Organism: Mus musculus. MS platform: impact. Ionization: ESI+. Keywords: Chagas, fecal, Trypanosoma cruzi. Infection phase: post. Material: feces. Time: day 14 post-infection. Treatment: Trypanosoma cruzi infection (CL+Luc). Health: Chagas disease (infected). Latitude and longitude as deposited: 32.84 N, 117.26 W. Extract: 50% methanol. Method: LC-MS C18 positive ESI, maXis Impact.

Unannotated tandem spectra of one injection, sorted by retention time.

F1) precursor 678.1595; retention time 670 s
strong (>30%): 117.0969 157.1271 175.1379 380.2510 389.2534 409.2706 438.2902 447.2958 467.3119 496.3325 505.3359 525.3538 563.3763 621.4197 674.7013 674.9536 675.2036
medium (5-30%): 99.0862 186.1292 233.1780 313.2002 351.2298 438.7936 448.3000 467.8135 496.8316 674.4507 675.4526

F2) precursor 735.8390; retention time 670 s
strong (>30%): 735.8395
medium (5-30%): 117.0976 453.2969
weak (<5%): 99.0873 175.1387 361.2235 380.2496 389.2549 395.2556 409.2698 419.2645 424.2764 438.2930 447.2963 467.3114 477.3061 482.3176 496.3343 505.3380 511.3384 511.8409 540.3597 563.3792 621.4203 651.4315 679.4614 687.1405 709.4760

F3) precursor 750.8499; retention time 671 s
strong (>30%): 750.8501
medium (5-30%): 117.0970 409.2709 438.2919 446.2877 447.2948 467.3128 475.3109 504.3325 533.3539 679.4640
weak (<5%): 99.0875 175.1386 388.2470 389.2542 405.2492 417.2678 475.8110 496.3325 505.3376 525.3530 533.8522 562.3728 563.3779 591.3937 621.4200 695.4576 737.5055

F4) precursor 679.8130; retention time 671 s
strong (>30%): 117.0975 175.1382 380.2496 389.2544 409.2698 438.2913 447.2960 467.3124 496.3330 505.3379 525.3530 563.3794 621.4212
medium (5-30%): 87.0518 99.0866 115.0816 157.1276 186.1306 233.1799 313.2032 331.2142 351.2307 371.2448 409.7726 467.8153 506.3416 554.3750 622.4228

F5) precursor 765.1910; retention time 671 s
strong (>30%): 765.1905
medium (5-30%): 117.0970 447.2963 737.5028
weak (<5%): 115.0816 175.1388 186.1285 352.2172 380.2510 389.2555 409.2697 410.2619 438.2905 439.2845 449.2747 467.3105 468.3044 468.8053 497.3247 505.3362 507.3185 525.3528 526.3451 555.3638 563.3788 584.3860 621.4207 679.4653

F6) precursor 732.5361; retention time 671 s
strong (>30%): 117.0972 175.1386 380.2488 389.2548 395.2549 409.2702 419.2644 424.2755 438.2928 447.2969 453.2951 467.3121 477.3071 482.3178 482.8218 496.3335 505.3383 511.3379 525.3536 540.3586 563.3802 593.3883 621.4210 651.4314 679.4587 686.8046 687.1430 709.4733

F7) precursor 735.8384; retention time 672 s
strong (>30%): 735.8386
medium (5-30%): 453.2977
weak (<5%): 99.0869 117.0967 175.1381 361.2223 389.2541 395.2548 409.2701 419.2651 424.2763 438.2909 447.2946 467.3111 477.3064 482.3159 496.3327 505.3376 511.3383 525.3521 535.3473 563.3785 569.3787 593.3890 621.4198 651.4315 679.4608 709.4727

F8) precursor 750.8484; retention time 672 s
strong (>30%): 750.8492
medium (5-30%): 117.0971 388.2470 409.2709 417.2662 446.2876 447.2954 467.3130 475.3107 496.3325 504.3312 505.3353 621.4186 679.4624 737.5057
weak (<5%): 99.0870 175.1387 380.2488 389.2516 405.2489 438.2934 475.8105 525.3537 533.3517 562.3704 563.3768 637.4146 695.4578

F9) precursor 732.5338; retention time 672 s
strong (>30%): 117.0975 157.1281 175.1383 233.1794 361.2227 380.2493 389.2544 395.2568 409.2689 419.2642 424.2751 438.2918 447.2933 453.2960 467.3125 477.3063 482.3168 496.3347 505.3369 511.3383 525.3531 540.3597 563.3773 569.3826 621.4214 651.4310 679.4622 709.4746

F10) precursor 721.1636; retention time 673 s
strong (>30%): 721.1628
medium (5-30%): 117.0975 431.2851 438.2913 447.2970 460.3055 467.3135 505.3372 518.3468 679.4594 701.4812 701.8148 702.1471
weak (<5%): 175.1381 380.2505 389.2531 402.2611 409.2731 433.2789 467.8139 489.3255 491.3212 496.3320 525.3524 563.3797 607.4018 621.4237 665.4470

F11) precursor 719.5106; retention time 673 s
strong (>30%): 117.0973 716.1566 716.4938 716.8260 717.1602
medium (5-30%): 157.1284 175.1392 380.2498 389.2550 402.2607 409.2704 431.2820 438.2913 447.2957 460.3033 467.3144 489.3232 491.3250 496.3337 505.3400 549.3634 563.3796 621.4229 665.4457 679.4642 701.4817 701.8147 717.4927

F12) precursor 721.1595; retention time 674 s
strong (>30%): 721.1602
medium (5-30%): 117.0968 431.2816 433.2794 438.2898 447.2937 460.3024 467.3097 489.3240 505.3346 679.4608 701.8113
weak (<5%): 175.1376 375.2372 389.2538 402.2628 409.2682 491.3176 496.3321 518.3435 525.3525 547.3631 563.3759 607.3993 621.4186 665.4441 701.4786 702.1444

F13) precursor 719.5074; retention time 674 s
strong (>30%): 117.0972 175.1373 233.1795 380.2477 389.2521 402.2599 409.2693 431.2807 433.2795 438.2886 447.2939 460.3017 467.3097 489.3225 491.3185 496.3321 505.3351 518.3453 563.3746 607.4028 621.4193 665.4444 679.4568 701.8069 716.1531 716.4912 716.8226 717.1573

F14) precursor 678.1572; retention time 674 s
strong (>30%): 117.0968 175.1375 389.2514 409.2698 438.2903 447.2947 467.3083 496.3296 505.3331 563.3740 621.4188 674.6995 674.9514 675.1997 675.4505
medium (5-30%): 115.0810 157.1264 186.1295 233.1789 313.2020 380.2493 438.7919 467.8111 496.8304 525.3528 554.3747 674.4512 675.7018

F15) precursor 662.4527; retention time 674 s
strong (>30%): 117.0970 175.1366 177.1192 659.9355 660.1898 660.4415
medium (5-30%): 89.0659 226.9564 389.2521 405.2494 410.2581 417.2656 432.2735 446.2871 461.2865 475.3011 483.3091 490.3152 511.3331 526.3466 533.3465 563.3686 584.3876 621.4114 659.4409 659.6860 660.6880 660.9479

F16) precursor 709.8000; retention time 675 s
strong (>30%): 686.8035 687.1377 687.4729 706.1497 706.4837 706.8196 707.1537
medium (5-30%): 687.8079 688.1400 707.4846 707.7208 707.9700 708.2211
weak (<5%): 706.7374 707.8229

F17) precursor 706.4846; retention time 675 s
strong (>30%): 686.8029 687.1388 706.4857
medium (5-30%): 117.0973 380.2505 389.2526 409.2701 438.2910 447.2948 467.3114 496.3322 505.3369 525.3502 563.3782 621.4169 679.4614 687.4735 687.8072 702.8162 703.2284 703.4705
weak (<5%): 115.0818 175.1373 186.1300 313.2034 351.2272 438.7927 467.8103

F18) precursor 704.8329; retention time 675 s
strong (>30%): 701.4785 701.8139 702.1478 702.4841
medium (5-30%): 117.0967 175.1373 380.2484 389.2541 409.2675 438.2900 447.2933 467.3102 496.3323 505.3343 525.3528 554.3736 563.3753 621.4154 679.4602 686.8047 687.1394 687.4738 702.8176 702.9732 703.2263
weak (<5%): 115.0811 496.8320 680.4675

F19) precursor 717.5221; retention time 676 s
strong (>30%): 117.0974 157.1277 175.1381 186.1294 373.2397 375.2375 380.2504 389.2522 402.2625 409.2699 431.2815 431.7826 433.2785 438.2891 447.2937 460.3031 467.3127 489.3243 491.3208 496.3310 505.3349 518.3456 547.3635 549.3616 563.3775 621.4199 665.4456 679.4594

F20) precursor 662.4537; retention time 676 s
strong (>30%): 115.0816 117.0969 133.0930 175.1375 226.9546 233.1799 402.2639 417.2644 438.2875 446.2862 447.2936 467.3091 476.2984 482.3203 490.3157 511.3366 540.3578 548.3531 563.3683 570.3715 584.3843 621.4067 659.2009 659.7040 659.9415 660.1870 660.4386 660.6928

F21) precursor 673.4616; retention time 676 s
strong (>30%): 108.0912 115.0804 117.0973 157.1261 166.1324 175.1376 389.2531 447.2933 505.3376 563.3745 621.4211 669.9510 670.2034 670.4526 670.7003 670.9476 671.2009
medium (5-30%): 186.1288 233.1787 313.2022 410.2628 431.2830 453.2921 467.3103 490.3150 547.3594 622.4230 671.4483

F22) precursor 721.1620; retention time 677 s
strong (>30%): 721.1627
medium (5-30%): 431.2824 489.3239
weak (<5%): 117.0974 175.1381 373.2394 380.2499 389.2530 402.2623 409.2700 433.2799 438.2903 447.2947 460.3031 460.8051 467.3124 491.3199 496.3324 505.3349 518.3455 525.3517 547.3650 549.3611 563.3763 607.4036 621.4203 665.4448 679.4607

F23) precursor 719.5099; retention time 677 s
strong (>30%): 117.0975 157.1281 175.1386 233.1792 375.2393 380.2488 389.2527 402.2608 409.2697 431.2830 431.7856 433.2804 438.2911 447.2944 460.3039 467.3123 489.3237 491.3208 496.3308 505.3371 518.3445 525.3512 549.3620 563.3746 607.4045 621.4213 665.4439 679.4623

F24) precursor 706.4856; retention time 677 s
strong (>30%): 706.4863
medium (5-30%): 380.2487 389.2530 409.2701 438.2909 447.2952 467.3102 496.3330 505.3368 525.3538 563.3782 621.4196 679.4637 686.8054 687.1398 687.4726
weak (<5%): 117.0977 175.1382 186.1292 351.2287 409.7716 438.7930 467.8135 496.8342 525.8564 554.3736 680.4672 703.4795

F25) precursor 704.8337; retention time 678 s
strong (>30%): 409.2704 438.2902 447.2950 467.3119 563.3777 621.4200 679.4603 686.8055 701.4805 701.8146 702.1470 702.4852
medium (5-30%): 117.0970 175.1385 186.1292 233.1789 380.2483 389.2537 438.7932 467.8129 496.3310 496.8348 505.3357 525.3543 554.3754 680.4657 687.1377 703.2267

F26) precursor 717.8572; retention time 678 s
strong (>30%): 117.0967 175.1381 233.1783 373.2419 380.2496 389.2527 402.2628 409.2701 431.2832 433.2804 438.2906 447.2940 460.3028 467.3105 489.3235 489.8283 491.3210 496.3312 505.3358 518.3445 547.3653 549.3615 563.3787 576.3871 607.4029 621.4186 665.4451 679.4620

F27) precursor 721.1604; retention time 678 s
strong (>30%): 721.1611
weak (<5%): 117.0966 175.1381 375.2367 380.2491 389.2522 402.2615 409.2679 431.2814 433.2786 438.2896 447.2948 460.3018 467.3120 489.3216 491.3199 496.3316 505.3355 518.3440 518.8458 525.3538 547.3636 549.3624 563.3777 607.4019 621.4173 665.4437 679.4595

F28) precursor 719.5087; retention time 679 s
strong (>30%): 117.0969 157.1284 175.1378 186.1288 233.1783 373.2415 375.2385 389.2529 402.2606 409.2701 431.2812 433.2787 438.2891 447.2938 460.3034 467.3116 489.3231 491.3194 496.3328 505.3348 518.3458 547.3637 549.3602 563.3746 607.4037 621.4181 665.4430 679.4600

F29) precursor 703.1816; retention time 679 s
strong (>30%): 117.0970 175.1372 186.1282 233.1790 313.2013 351.2292 380.2483 389.2528 409.2688 409.7715 438.2902 438.7915 447.2939 467.3100 467.8122 496.3308 496.8340 505.3352 525.3541 525.8539 554.3724 563.3763 621.4189 679.4597 680.4629 701.4805
medium (5-30%): 331.2113 554.8755

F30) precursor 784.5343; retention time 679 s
strong (>30%): 784.5347
medium (5-30%): 117.0966
weak (<5%): 99.0873 157.1269 175.1376 381.2394 389.2532 409.2701 410.2610 438.2878 439.2814 447.2921 449.2748 467.3102 468.3023 496.3315 497.3238 497.8231 505.3326 526.3426 526.8453 555.3627 563.3758 584.3832 613.4055 621.4190 679.4609 737.5007
